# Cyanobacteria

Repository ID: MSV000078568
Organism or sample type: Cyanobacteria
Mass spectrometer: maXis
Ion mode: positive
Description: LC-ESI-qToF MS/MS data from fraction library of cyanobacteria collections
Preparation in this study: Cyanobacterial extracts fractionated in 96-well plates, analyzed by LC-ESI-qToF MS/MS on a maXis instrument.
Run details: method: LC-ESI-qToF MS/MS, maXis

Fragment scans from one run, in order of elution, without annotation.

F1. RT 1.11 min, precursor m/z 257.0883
{"peakList": [[101.9349, 73], [123.1127, 77], [132.9575, 76], [133.0986, 74], [134.9556, 760], [135.9347, 95], [137.1367, 81], [152.9630, 104], [162.9703, 150], [176.9490, 213], [178.9451, 999], [180.9377, 137], [196.9527, 350], [213.9191, 90]]}

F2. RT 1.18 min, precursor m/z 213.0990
{"peakList": [[97.9928, 218], [106.9990, 170], [116.0042, 186], [125.0083, 48], [125.9832, 48], [134.9780, 44], [135.0505, 62], [137.0001, 555], [137.0684, 58], [137.9995, 72], [146.0061, 999], [147.0050, 73], [176.0065, 154]]}

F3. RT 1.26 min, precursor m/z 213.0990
{"peakList": [[97.9961, 185], [106.9984, 216], [107.9989, 110], [108.9896, 86], [116.0045, 225], [125.0098, 79], [125.9995, 81], [134.9783, 146], [134.9945, 113], [135.0494, 164], [137.0002, 999], [137.9985, 274], [146.0059, 738], [176.0085, 162]]}

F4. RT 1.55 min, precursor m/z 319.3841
{"peakList": [[143.9842, 61], [162.9716, 999], [163.9746, 130], [164.9698, 62], [179.9522, 57], [180.9519, 64], [180.9807, 279], [196.1422, 51], [240.9852, 597], [241.0511, 53], [241.9755, 52], [242.9829, 84], [260.0036, 57], [271.1836, 53]]}

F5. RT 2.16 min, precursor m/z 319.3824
{"peakList": [[117.8539, 64], [134.9944, 74], [136.9969, 78], [142.0118, 67], [142.8191, 72], [162.9715, 999], [164.9709, 113], [180.9843, 165], [182.9757, 133], [209.9824, 74], [240.9848, 414], [242.9845, 93], [243.9793, 67], [317.2054, 74]]}

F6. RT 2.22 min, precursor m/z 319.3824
{"peakList": [[111.1124, 64], [119.0863, 56], [140.0060, 56], [160.1304, 56], [162.9718, 999], [164.9688, 55], [180.9803, 389], [202.9666, 57], [240.9857, 914], [241.9956, 87], [242.9818, 112], [244.9283, 59], [258.9951, 77], [271.8691, 58]]}

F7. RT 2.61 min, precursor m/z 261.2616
{"peakList": [[107.9595, 494], [121.9651, 537], [135.1192, 569], [149.0101, 494], [150.9521, 526], [177.9320, 559], [180.9839, 612], [181.1259, 526], [184.0232, 773], [219.1038, 999], [219.9735, 526], [220.9573, 666], [232.0270, 623], [244.9716, 548]]}

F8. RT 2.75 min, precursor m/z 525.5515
{"peakList": [[203.0630, 493], [266.8793, 580], [293.1758, 493], [295.1928, 752], [311.1857, 543], [332.8612, 592], [363.1081, 493], [371.8656, 469], [388.9023, 530], [395.0063, 728], [421.2065, 518], [445.5055, 518], [508.0022, 543], [523.2596, 999]]}

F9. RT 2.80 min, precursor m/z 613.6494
{"peakList": [[225.1028, 297], [301.3714, 290], [317.9666, 290], [328.0867, 297], [361.0712, 290], [413.2811, 311], [451.5017, 311], [490.5085, 290], [490.7967, 297], [493.1384, 290], [545.9343, 338], [590.8725, 297], [611.3251, 999], [611.8112, 500]]}

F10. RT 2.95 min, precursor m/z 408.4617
{"peakList": [[97.0109, 148], [117.0669, 97], [151.0232, 95], [181.0806, 99], [216.0927, 104], [222.0948, 122], [243.0635, 101], [266.1354, 113], [372.2352, 288], [373.2381, 153], [374.2419, 144], [390.2454, 999], [391.2470, 266], [392.2421, 126]]}

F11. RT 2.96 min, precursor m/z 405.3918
{"peakList": [[107.0458, 91], [108.0838, 99], [109.1018, 116], [145.0991, 97], [162.1206, 99], [175.1484, 104], [203.0403, 91], [208.0351, 97], [247.1288, 91], [261.1101, 106], [361.1543, 91], [372.2339, 751], [390.2440, 999], [391.2498, 288]]}

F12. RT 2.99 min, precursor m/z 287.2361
{"peakList": [[143.1095, 520], [178.0916, 562], [209.1097, 874], [210.1239, 520], [211.0334, 551], [211.1346, 666], [212.0666, 593], [220.0772, 562], [221.0820, 541], [221.1104, 770], [229.1058, 583], [249.0121, 520], [285.1069, 760], [285.1850, 999]]}

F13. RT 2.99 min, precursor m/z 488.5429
{"peakList": [[163.0721, 820], [167.0702, 963], [171.0803, 785], [184.0405, 838], [201.0919, 820], [207.0577, 785], [259.1255, 999], [299.1133, 785], [328.0940, 749], [374.1021, 874], [413.2757, 838], [419.6807, 803], [448.3702, 838], [454.2795, 767]]}

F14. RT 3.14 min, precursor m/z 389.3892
{"peakList": [[138.9671, 343], [207.0950, 349], [230.9552, 590], [231.1308, 337], [283.1453, 999], [284.1462, 433], [308.9722, 596], [317.1826, 511], [318.9072, 391], [335.1846, 349], [339.1610, 349], [359.1850, 349], [369.6967, 421], [387.1754, 831]]}

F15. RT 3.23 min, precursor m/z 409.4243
{"peakList": [[205.1267, 121], [249.1450, 102], [251.1232, 144], [261.1078, 139], [263.1216, 174], [265.1366, 140], [323.1461, 148], [347.1804, 105], [363.1353, 105], [363.1770, 244], [364.1764, 150], [373.1951, 126], [391.2115, 187], [407.2023, 999]]}

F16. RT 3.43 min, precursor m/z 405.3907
{"peakList": [[181.0816, 463], [193.0779, 492], [205.0819, 604], [207.0947, 375], [259.0945, 590], [260.0926, 439], [273.1090, 746], [305.1309, 999], [331.1486, 385], [345.1653, 624], [373.1566, 512], [375.1594, 522], [387.1754, 722], [388.1730, 512]]}

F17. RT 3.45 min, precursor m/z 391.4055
{"peakList": [[109.0623, 170], [133.0627, 155], [192.1111, 170], [246.1161, 183], [249.1061, 183], [273.1806, 142], [305.1357, 203], [319.2231, 222], [345.1657, 999], [346.1665, 362], [347.1793, 161], [372.2359, 310], [375.2210, 157], [389.1923, 314]]}

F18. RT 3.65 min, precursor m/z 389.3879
{"peakList": [[157.1035, 621], [169.0772, 633], [192.1109, 588], [215.7889, 677], [233.1150, 866], [245.1144, 955], [247.1446, 999], [305.1318, 710], [308.9789, 854], [309.0983, 643], [337.2321, 822], [345.1640, 621], [375.2217, 910], [387.1780, 777]]}

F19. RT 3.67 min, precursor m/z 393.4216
{"peakList": [[111.9868, 199], [161.0586, 233], [247.1314, 191], [275.1306, 199], [277.1045, 199], [291.1631, 219], [301.0406, 205], [305.1338, 877], [306.1394, 279], [315.1917, 331], [315.9587, 188], [332.0601, 205], [345.1643, 366], [391.2102, 999]]}

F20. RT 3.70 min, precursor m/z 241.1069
{"peakList": [[96.9553, 76], [150.0690, 67], [162.9723, 999], [163.9738, 136], [166.0849, 72], [167.0017, 88], [171.0962, 88], [175.1146, 82], [180.9816, 347], [193.0535, 73], [201.9874, 69], [209.1304, 79], [214.1013, 78], [239.1625, 69]]}

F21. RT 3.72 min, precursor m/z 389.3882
{"peakList": [[181.1129, 384], [206.0827, 312], [233.1116, 360], [305.1332, 850], [308.9699, 701], [319.1176, 336], [334.2389, 303], [337.2430, 317], [345.1648, 658], [346.1742, 384], [373.1995, 466], [374.2072, 312], [387.1767, 999], [387.2418, 500]]}

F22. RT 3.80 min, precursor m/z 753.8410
{"peakList": [[133.9791, 862], [259.1668, 744], [261.1405, 979], [287.1292, 803], [302.9344, 862], [362.2362, 783], [362.9295, 725], [376.1827, 920], [430.2708, 862], [520.6862, 842], [555.2808, 764], [616.8381, 725], [629.0896, 783], [752.3246, 999]]}

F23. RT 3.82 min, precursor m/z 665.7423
{"peakList": [[133.9815, 550], [156.9063, 623], [194.9515, 565], [259.1414, 608], [271.1281, 637], [330.8784, 579], [338.1676, 565], [392.2074, 681], [393.2247, 565], [393.2562, 565], [430.2051, 724], [511.4611, 608], [553.9879, 637], [574.6234, 999]]}

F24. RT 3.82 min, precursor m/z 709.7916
{"peakList": [[226.9514, 709], [259.1703, 725], [277.1767, 902], [286.0549, 789], [343.2469, 950], [357.1986, 789], [359.1756, 757], [378.8737, 725], [392.2271, 934], [402.2242, 854], [419.2404, 870], [437.1996, 838], [551.3030, 999], [636.2419, 934]]}

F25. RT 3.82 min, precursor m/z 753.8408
{"peakList": [[234.9551, 811], [259.1258, 811], [280.0728, 773], [321.0429, 848], [329.2156, 792], [386.8705, 848], [399.2250, 962], [400.0046, 792], [401.2431, 924], [405.1866, 886], [455.9475, 886], [505.0108, 773], [688.7771, 867], [689.0487, 999]]}

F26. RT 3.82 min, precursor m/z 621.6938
{"peakList": [[192.9397, 564], [207.1349, 564], [220.9309, 482], [239.0905, 517], [247.1316, 611], [314.9790, 517], [374.7988, 459], [397.2397, 482], [402.2362, 494], [409.1735, 999], [463.1474, 482], [513.8984, 611], [517.0019, 494], [544.5682, 494]]}

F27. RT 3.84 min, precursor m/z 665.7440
{"peakList": [[232.0546, 633], [235.0437, 591], [313.1772, 549], [316.1561, 563], [356.8716, 563], [418.2796, 563], [437.1945, 999], [438.1952, 633], [439.2449, 563], [497.2474, 732], [564.2540, 816], [596.9775, 647], [658.0112, 633], [658.2562, 746]]}

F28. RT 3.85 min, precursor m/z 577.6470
{"peakList": [[214.9156, 650], [229.0696, 650], [238.0764, 761], [304.9015, 603], [341.2004, 618], [356.0339, 587], [396.9424, 587], [418.6825, 618], [419.2239, 999], [454.5509, 872], [460.1550, 666], [462.8479, 840], [468.1108, 618], [501.2932, 745]]}

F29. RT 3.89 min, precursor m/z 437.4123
{"peakList": [[219.0956, 222], [223.0569, 219], [227.0562, 262], [239.0940, 238], [245.0663, 457], [262.1357, 254], [263.1579, 222], [301.1354, 265], [359.2109, 269], [361.1336, 999], [379.1436, 562], [404.2253, 480], [435.2067, 382], [435.2337, 375]]}

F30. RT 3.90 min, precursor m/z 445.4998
{"peakList": [[171.0779, 681], [211.0886, 726], [214.9918, 621], [232.9257, 908], [233.1109, 651], [251.1426, 651], [286.0285, 621], [292.9207, 772], [306.9274, 681], [309.1169, 635], [321.0399, 590], [361.2381, 787], [369.1545, 666], [375.2156, 999]]}

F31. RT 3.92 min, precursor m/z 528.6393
{"peakList": [[119.0799, 406], [133.0873, 359], [185.1518, 999], [186.1534, 702], [227.0673, 640], [244.9130, 351], [245.0701, 382], [246.9505, 421], [282.1683, 367], [290.8743, 351], [311.2052, 445], [317.2258, 500], [396.8714, 359], [525.2556, 398]]}

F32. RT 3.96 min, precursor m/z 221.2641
{"peakList": [[109.0673, 467], [109.0999, 483], [126.9597, 450], [129.0714, 491], [133.0989, 606], [134.9558, 549], [151.0733, 999], [160.0828, 508], [162.9747, 467], [179.1384, 786], [190.0601, 450], [209.0521, 475], [219.0030, 459], [219.1723, 762]]}

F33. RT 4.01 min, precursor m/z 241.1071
{"peakList": [[62.8880, 60], [129.0714, 53], [151.0089, 49], [162.9724, 999], [163.9763, 84], [164.9912, 49], [169.1023, 59], [172.0579, 56], [179.0651, 48], [180.9816, 236], [189.1040, 60], [190.0766, 50], [197.0997, 57], [239.1596, 105]]}

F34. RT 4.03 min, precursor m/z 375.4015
{"peakList": [[227.1348, 165], [245.1551, 159], [247.1275, 192], [271.1715, 412], [272.1670, 184], [281.1600, 144], [287.1598, 161], [325.1709, 136], [326.2158, 146], [327.1903, 974], [343.2251, 176], [345.2025, 466], [360.2253, 173], [373.1958, 999]]}

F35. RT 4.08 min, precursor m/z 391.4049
{"peakList": [[147.0391, 540], [148.0411, 206], [171.0623, 101], [245.1160, 106], [246.1576, 141], [287.1619, 181], [289.1384, 999], [290.1434, 126], [305.1310, 185], [315.1535, 702], [316.1590, 185], [345.1644, 440], [346.1672, 131], [373.1991, 140]]}

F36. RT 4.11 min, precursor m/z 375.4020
{"peakList": [[133.0688, 253], [135.0431, 266], [143.0642, 253], [150.1028, 257], [165.0829, 231], [177.0654, 288], [327.1879, 315], [329.1723, 386], [343.1881, 648], [344.1876, 275], [355.1820, 235], [358.2126, 497], [358.4256, 257], [373.1927, 999]]}

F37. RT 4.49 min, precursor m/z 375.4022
{"peakList": [[172.0810, 108], [178.0915, 100], [193.0833, 184], [194.0829, 143], [209.1184, 102], [214.9447, 118], [248.1367, 96], [254.9180, 120], [297.1754, 98], [327.1574, 96], [329.1737, 214], [343.2271, 96], [344.7895, 96], [373.1959, 999]]}

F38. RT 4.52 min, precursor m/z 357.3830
{"peakList": [[119.0863, 93], [214.0953, 134], [252.9269, 106], [263.9328, 99], [270.1638, 131], [281.1613, 124], [283.0578, 103], [285.1477, 189], [288.9206, 139], [325.1749, 999], [326.1759, 142], [339.1939, 337], [340.2023, 109], [355.1907, 189]]}

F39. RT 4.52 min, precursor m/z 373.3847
{"peakList": [[105.0664, 403], [121.0616, 420], [170.1680, 464], [171.0803, 456], [181.0899, 500], [187.0407, 508], [193.0863, 806], [194.0912, 482], [227.1066, 412], [241.1131, 464], [271.1675, 412], [286.1500, 999], [328.1624, 692], [329.1667, 640]]}

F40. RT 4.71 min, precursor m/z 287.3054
{"peakList": [[112.0267, 538], [128.0628, 527], [142.1686, 472], [151.0063, 494], [182.0540, 494], [201.1285, 527], [214.1523, 527], [229.1572, 494], [255.1312, 472], [271.2381, 538], [285.1358, 626], [285.1787, 999], [285.3188, 494], [287.3084, 725]]}

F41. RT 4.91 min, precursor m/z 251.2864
{"peakList": [[97.0276, 636], [109.1018, 622], [117.0690, 752], [121.0944, 597], [149.1269, 765], [163.0720, 999], [164.1053, 610], [183.9622, 661], [209.1156, 687], [213.1109, 739], [222.0919, 636], [225.9484, 636], [235.0864, 622], [249.1847, 610]]}

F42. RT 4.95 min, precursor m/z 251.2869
{"peakList": [[121.9697, 400], [146.9577, 466], [149.0273, 409], [157.1058, 647], [159.0069, 580], [161.0937, 400], [162.9745, 999], [163.0822, 533], [163.1102, 504], [185.0921, 599], [185.9810, 466], [226.0442, 438], [235.2024, 438], [249.1404, 618]]}

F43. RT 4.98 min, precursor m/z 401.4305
{"peakList": [[109.0686, 91], [177.0522, 104], [221.1559, 85], [258.1208, 106], [268.9899, 90], [309.1779, 104], [339.1922, 100], [341.2017, 204], [343.1881, 136], [369.2016, 999], [370.2057, 185], [383.2198, 98], [384.2286, 225], [399.3604, 87]]}

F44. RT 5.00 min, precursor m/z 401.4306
{"peakList": [[136.1181, 90], [151.0721, 80], [152.0691, 91], [159.1162, 94], [225.2551, 79], [310.1844, 83], [322.8996, 102], [354.1891, 91], [355.1849, 151], [361.2414, 95], [369.2032, 999], [370.2079, 133], [384.2385, 79], [399.2188, 80]]}

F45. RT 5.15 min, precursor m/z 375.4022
{"peakList": [[211.0940, 124], [229.1177, 159], [233.1113, 139], [265.0004, 129], [271.0757, 121], [287.1251, 346], [288.1275, 139], [293.1758, 144], [308.1480, 141], [327.1628, 134], [329.1700, 257], [353.2310, 141], [357.2060, 343], [373.1970, 999]]}

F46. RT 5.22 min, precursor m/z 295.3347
{"peakList": [[46.9823, 452], [107.0479, 460], [115.0521, 495], [135.1199, 469], [158.9610, 460], [160.1295, 999], [169.0901, 452], [217.1443, 495], [226.9503, 443], [257.2414, 590], [270.0942, 460], [293.1728, 625], [293.2100, 469], [293.2420, 512]]}

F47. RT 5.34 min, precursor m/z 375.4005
{"peakList": [[97.0649, 196], [122.0686, 183], [175.1090, 164], [193.1223, 170], [233.1158, 296], [246.1177, 225], [273.1392, 173], [275.1170, 209], [285.1943, 167], [292.1299, 157], [294.9811, 161], [329.1701, 321], [333.1410, 170], [373.1960, 999]]}

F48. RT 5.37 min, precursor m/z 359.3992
{"peakList": [[105.0726, 238], [131.0840, 214], [203.1425, 222], [215.1024, 243], [229.1480, 267], [231.1735, 214], [236.1463, 275], [247.1599, 263], [278.7222, 230], [298.9551, 300], [313.1069, 267], [339.1908, 267], [357.1490, 267], [357.2025, 999]]}

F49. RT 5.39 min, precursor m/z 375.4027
{"peakList": [[165.0367, 141], [171.0257, 166], [181.0825, 373], [187.0762, 155], [187.1633, 175], [192.1029, 149], [229.1179, 233], [233.1149, 330], [234.1174, 144], [261.1570, 169], [289.1403, 192], [327.1534, 218], [329.1632, 195], [373.2023, 999]]}

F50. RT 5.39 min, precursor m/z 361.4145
{"peakList": [[97.0119, 93], [148.1469, 93], [183.0674, 95], [213.1314, 93], [260.1708, 99], [285.1422, 153], [287.1645, 91], [303.9608, 93], [328.1986, 123], [330.1986, 95], [336.1584, 113], [343.2244, 178], [346.3877, 143], [359.2159, 999]]}

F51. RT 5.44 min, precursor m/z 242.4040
{"peakList": [[125.0898, 219], [154.0482, 210], [158.9441, 219], [162.9708, 999], [172.1306, 214], [173.0821, 223], [175.0325, 219], [179.0806, 205], [180.9814, 232], [188.0897, 241], [197.9829, 205], [198.9928, 210], [214.0937, 250], [222.0976, 223]]}

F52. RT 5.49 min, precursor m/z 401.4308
{"peakList": [[144.0657, 238], [244.1476, 255], [244.1818, 247], [267.1344, 432], [284.9728, 234], [287.1555, 284], [324.2091, 493], [325.2161, 358], [341.2057, 469], [342.2123, 292], [367.2235, 399], [369.2029, 284], [385.2370, 403], [399.2135, 999]]}

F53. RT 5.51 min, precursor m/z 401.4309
{"peakList": [[156.0926, 162], [163.0748, 137], [171.1170, 144], [194.9407, 137], [255.1870, 137], [267.1358, 395], [275.1206, 139], [307.2063, 142], [311.7919, 152], [325.2157, 152], [327.1860, 164], [341.2076, 174], [341.9401, 144], [399.2127, 999]]}

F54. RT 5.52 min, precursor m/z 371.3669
{"peakList": [[149.0575, 630], [152.0511, 923], [166.0703, 652], [168.0801, 576], [171.1131, 543], [214.9189, 890], [231.1232, 532], [241.1753, 565], [255.9838, 652], [303.1569, 586], [325.1529, 554], [342.2250, 999], [354.1747, 586], [369.0628, 597]]}

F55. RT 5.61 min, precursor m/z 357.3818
{"peakList": [[97.0651, 737], [99.0787, 786], [135.0524, 819], [151.1040, 770], [231.1101, 950], [237.1135, 802], [273.9533, 737], [279.1910, 737], [311.6722, 999], [319.9105, 917], [321.1573, 753], [337.2282, 819], [355.2099, 868], [355.2470, 753]]}

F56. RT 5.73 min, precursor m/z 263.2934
{"peakList": [[91.0527, 355], [107.0829, 295], [117.9080, 295], [147.0084, 290], [180.9468, 284], [184.0216, 290], [185.0379, 301], [185.0785, 325], [185.1320, 331], [202.0408, 319], [207.1092, 307], [220.1392, 313], [231.1346, 556], [261.1317, 999]]}

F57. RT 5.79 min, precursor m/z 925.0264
{"peakList": [[139.8273, 62], [358.9651, 62], [384.2535, 55], [393.2530, 52], [395.2165, 55], [433.9364, 56], [576.7106, 54], [677.9958, 56], [710.9011, 55], [787.8334, 55], [790.0012, 88], [800.8941, 57], [922.0120, 999], [923.0131, 237]]}

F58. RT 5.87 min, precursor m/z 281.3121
{"peakList": [[109.0985, 832], [121.0997, 832], [135.0524, 816], [148.0064, 816], [164.9628, 999], [165.1213, 949], [169.1158, 866], [171.1141, 832], [181.9626, 916], [182.1209, 832], [192.0757, 832], [265.9635, 832], [267.1934, 882], [275.9955, 899]]}

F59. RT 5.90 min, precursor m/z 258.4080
{"peakList": [[133.1009, 309], [146.9794, 316], [166.1301, 303], [179.9611, 522], [180.9788, 297], [184.1322, 361], [189.1610, 309], [193.1332, 406], [206.0024, 348], [214.9214, 322], [240.9956, 445], [249.2035, 303], [256.2580, 928], [256.2951, 999]]}

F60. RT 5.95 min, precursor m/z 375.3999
{"peakList": [[101.0040, 564], [185.1329, 475], [189.0915, 475], [192.1103, 733], [231.1332, 709], [235.1355, 596], [249.1079, 983], [287.1300, 524], [289.1362, 628], [297.1848, 999], [300.1642, 620], [327.2262, 765], [358.2191, 491], [373.1941, 717]]}

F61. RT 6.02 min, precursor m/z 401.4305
{"peakList": [[141.0913, 310], [178.0971, 323], [199.1582, 304], [209.1131, 500], [232.0944, 297], [283.2577, 373], [315.1880, 297], [323.2362, 329], [325.2139, 392], [350.0006, 323], [353.1681, 316], [366.8987, 335], [385.2371, 481], [399.2090, 999]]}

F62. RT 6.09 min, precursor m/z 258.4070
{"peakList": [[101.9490, 607], [109.0644, 928], [148.0669, 630], [164.1129, 940], [167.0007, 607], [173.1293, 880], [179.9696, 666], [198.1006, 642], [221.0966, 654], [222.9853, 654], [223.1665, 654], [228.0979, 749], [231.0857, 678], [256.2983, 999]]}

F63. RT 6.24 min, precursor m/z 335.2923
{"peakList": [[133.0965, 585], [147.1244, 401], [157.0999, 999], [199.1478, 907], [253.1330, 368], [258.2735, 598], [258.9818, 388], [272.9302, 434], [297.0851, 421], [317.0451, 454], [318.0557, 572], [318.2577, 368], [319.0643, 375], [333.2453, 441]]}

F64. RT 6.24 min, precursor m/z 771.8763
{"peakList": [[171.1716, 999], [223.1669, 786], [249.0280, 836], [335.1198, 836], [353.0970, 737], [387.2195, 754], [405.0231, 786], [410.2455, 786], [415.2558, 917], [438.1411, 786], [566.7862, 786], [624.2895, 885], [663.8231, 786], [668.4655, 836]]}

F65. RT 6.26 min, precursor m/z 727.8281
{"peakList": [[335.1247, 793], [336.1391, 701], [337.1004, 999], [347.1659, 517], [391.4595, 528], [417.2388, 563], [421.2382, 517], [429.2697, 517], [446.2681, 609], [544.8196, 563], [602.3865, 528], [665.9878, 528], [670.3389, 563], [677.9642, 586]]}

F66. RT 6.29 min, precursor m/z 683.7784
{"peakList": [[171.0701, 704], [220.9313, 737], [253.1045, 933], [319.2278, 721], [335.1225, 884], [360.8411, 770], [370.2027, 884], [406.2774, 688], [446.2918, 688], [543.1260, 868], [547.8522, 704], [549.3295, 704], [677.8092, 999], [681.4194, 737]]}

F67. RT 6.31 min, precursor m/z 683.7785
{"peakList": [[134.0875, 730], [158.9617, 999], [186.0895, 682], [207.0949, 841], [214.2453, 825], [296.0926, 698], [297.1309, 825], [315.8166, 746], [316.1915, 761], [400.0206, 682], [415.2818, 761], [443.9529, 666], [561.3604, 714], [623.1705, 714]]}

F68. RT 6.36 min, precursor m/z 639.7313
{"peakList": [[180.9763, 589], [206.0769, 564], [213.0443, 653], [259.1320, 653], [301.1713, 653], [361.1942, 627], [361.2279, 999], [363.2145, 615], [365.1282, 576], [371.1616, 551], [391.1957, 576], [514.2689, 602], [544.9867, 576], [637.6636, 551]]}

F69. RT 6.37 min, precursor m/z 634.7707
{"peakList": [[147.0784, 328], [247.2163, 320], [258.9015, 375], [310.2021, 414], [322.1279, 398], [357.1981, 531], [359.2178, 999], [360.2245, 375], [378.0109, 367], [447.2629, 414], [504.2648, 328], [558.9778, 351], [617.4244, 328], [621.5676, 351]]}

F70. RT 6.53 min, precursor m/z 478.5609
{"peakList": [[189.0217, 525], [235.9416, 551], [267.1169, 628], [287.1534, 525], [326.9311, 589], [329.1943, 538], [371.2753, 576], [389.8707, 692], [404.7906, 602], [434.2602, 794], [435.2634, 999], [448.2736, 538], [449.2767, 692], [450.2811, 615]]}

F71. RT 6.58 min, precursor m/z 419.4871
{"peakList": [[166.0918, 734], [209.1118, 890], [215.1053, 626], [235.0925, 915], [255.1310, 614], [287.1633, 614], [299.1644, 734], [313.1716, 794], [314.1781, 638], [343.2249, 951], [350.8857, 999], [357.2176, 746], [362.6875, 638], [387.1486, 650]]}

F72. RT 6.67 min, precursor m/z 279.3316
{"peakList": [[101.9934, 278], [133.1012, 232], [135.0803, 247], [137.1306, 227], [149.0238, 999], [205.0872, 232], [237.1137, 227], [240.1351, 247], [241.9794, 237], [249.1537, 227], [253.9504, 262], [259.1643, 242], [277.1393, 782], [277.1711, 570]]}

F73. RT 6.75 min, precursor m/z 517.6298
{"peakList": [[204.9990, 723], [214.0710, 999], [244.9226, 741], [263.1258, 723], [277.1873, 896], [368.0737, 930], [371.9240, 723], [401.1605, 775], [424.8578, 861], [426.2575, 844], [442.2827, 775], [451.1265, 723], [505.2580, 792], [507.4743, 912]]}

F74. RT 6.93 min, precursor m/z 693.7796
{"peakList": [[231.1365, 80], [232.1419, 89], [235.1299, 86], [287.1609, 65], [302.1818, 43], [313.1746, 456], [314.1830, 114], [329.1694, 43], [341.2063, 135], [357.2045, 95], [359.2173, 999], [360.2245, 140], [361.2235, 67], [441.2978, 43]]}

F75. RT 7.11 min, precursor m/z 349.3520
{"peakList": [[133.8230, 319], [145.0802, 314], [219.0986, 337], [222.0211, 290], [224.1579, 261], [231.1345, 372], [239.2388, 261], [267.1041, 261], [274.2139, 302], [278.1587, 302], [289.2107, 407], [307.1634, 331], [317.2155, 267], [347.2045, 999]]}

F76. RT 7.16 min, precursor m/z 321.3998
{"peakList": [[105.0645, 463], [127.1077, 342], [145.1047, 369], [147.1100, 349], [159.1135, 496], [163.0736, 557], [183.1185, 369], [184.0840, 402], [192.1036, 356], [209.1291, 342], [227.1768, 510], [255.1683, 859], [273.1831, 604], [319.2235, 999]]}

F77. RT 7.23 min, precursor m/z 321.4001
{"peakList": [[159.1199, 620], [162.9751, 860], [173.1325, 601], [197.1277, 777], [201.1252, 481], [202.0383, 490], [204.8992, 481], [207.1010, 777], [213.1665, 638], [255.1677, 610], [284.1138, 518], [297.1178, 574], [319.2235, 999], [319.2649, 490]]}

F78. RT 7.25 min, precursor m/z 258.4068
{"peakList": [[113.1289, 709], [131.0843, 693], [139.0497, 999], [140.1098, 934], [170.9739, 790], [172.1154, 870], [175.1435, 709], [185.0815, 790], [194.9047, 709], [199.1414, 741], [215.1447, 725], [217.1035, 870], [256.2578, 902], [256.2992, 725]]}

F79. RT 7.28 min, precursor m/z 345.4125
{"peakList": [[112.0731, 94], [192.1119, 111], [232.9257, 102], [257.0004, 92], [260.9314, 104], [266.0223, 111], [278.8859, 94], [287.8486, 89], [302.1358, 111], [307.2134, 98], [329.7183, 92], [336.1807, 92], [336.9619, 92], [343.2207, 999]]}

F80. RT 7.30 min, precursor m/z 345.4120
{"peakList": [[204.1366, 109], [214.9247, 112], [237.2057, 124], [238.1474, 134], [256.1717, 119], [259.1451, 124], [275.1635, 127], [277.1400, 236], [284.9427, 142], [303.0218, 117], [323.1111, 129], [341.2782, 112], [343.2198, 999], [343.2660, 181]]}

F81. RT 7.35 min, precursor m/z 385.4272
{"peakList": [[181.0795, 91], [204.1055, 78], [215.1002, 100], [218.1273, 133], [244.1425, 86], [257.1492, 600], [261.1445, 78], [297.1817, 158], [298.1881, 999], [299.1931, 164], [309.1978, 99], [315.1904, 148], [339.1898, 193], [367.2243, 177]]}

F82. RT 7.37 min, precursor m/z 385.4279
{"peakList": [[181.0796, 147], [241.1599, 83], [257.1483, 369], [258.1212, 86], [258.1555, 166], [298.1898, 545], [299.1917, 121], [315.1885, 213], [338.1909, 155], [339.1911, 999], [340.1929, 245], [341.1989, 83], [367.2252, 240], [383.2119, 162]]}

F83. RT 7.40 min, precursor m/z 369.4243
{"peakList": [[105.0279, 162], [161.8247, 191], [197.0132, 162], [212.0410, 205], [229.7995, 173], [232.9229, 342], [273.8319, 162], [293.2039, 177], [306.8858, 169], [309.2082, 242], [327.2253, 238], [361.3708, 173], [367.2193, 999], [367.3006, 205]]}

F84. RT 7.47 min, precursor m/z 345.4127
{"peakList": [[121.1012, 280], [136.0835, 404], [143.0849, 435], [145.0962, 274], [157.0977, 352], [171.1222, 269], [185.0932, 269], [220.1277, 295], [235.1661, 420], [243.1415, 264], [249.1828, 305], [299.1940, 471], [302.1877, 274], [343.2230, 999]]}

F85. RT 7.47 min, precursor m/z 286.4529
{"peakList": [[98.9798, 306], [107.0872, 314], [127.1459, 380], [139.1083, 372], [145.1018, 438], [184.1083, 355], [232.0944, 405], [240.1444, 355], [240.9220, 330], [260.0043, 429], [265.0010, 347], [267.1301, 372], [284.2898, 405], [284.3296, 999]]}

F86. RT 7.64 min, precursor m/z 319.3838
{"peakList": [[119.0855, 217], [133.0997, 287], [139.1123, 370], [161.1321, 340], [177.1231, 390], [191.1389, 180], [215.1801, 200], [229.1937, 320], [247.2030, 447], [257.1878, 776], [275.1997, 999], [276.2010, 186], [303.2273, 352], [304.2365, 212]]}

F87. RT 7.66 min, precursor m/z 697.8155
{"peakList": [[158.9646, 46], [181.0802, 181], [182.0855, 70], [215.1389, 61], [226.9457, 65], [233.1111, 157], [287.1626, 62], [343.2226, 186], [344.2251, 111], [357.1487, 54], [359.2126, 54], [360.2192, 59], [361.2323, 999], [362.2353, 188]]}

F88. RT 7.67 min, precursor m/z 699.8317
{"peakList": [[115.0906, 103], [181.0805, 92], [215.1367, 111], [226.9519, 121], [233.1109, 274], [249.1048, 194], [343.2184, 304], [344.2222, 143], [359.2231, 102], [361.2341, 999], [362.2330, 304], [424.8934, 103], [430.9121, 103], [697.4598, 102]]}

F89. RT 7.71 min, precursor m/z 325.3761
{"peakList": [[124.0489, 642], [139.1156, 942], [153.0872, 699], [165.0887, 685], [170.1089, 671], [205.9976, 699], [236.9060, 685], [241.1882, 699], [254.1000, 999], [275.0750, 671], [276.9195, 714], [285.2769, 742], [286.3024, 799], [309.2156, 842]]}

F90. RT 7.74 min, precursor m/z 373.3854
{"peakList": [[74.0480, 117], [123.1132, 128], [148.0491, 138], [179.0067, 111], [193.0151, 119], [217.1624, 111], [224.1493, 130], [231.1089, 149], [265.1602, 128], [289.1232, 141], [334.8619, 128], [341.8782, 160], [371.1651, 138], [371.2534, 999]]}

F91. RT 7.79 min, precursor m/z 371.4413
{"peakList": [[137.0905, 888], [175.1436, 999], [180.0944, 818], [181.1239, 652], [193.1200, 597], [205.0845, 611], [222.1132, 735], [260.9326, 722], [271.1256, 611], [273.2857, 735], [301.2133, 680], [328.2411, 708], [360.3843, 611], [369.2370, 985]]}
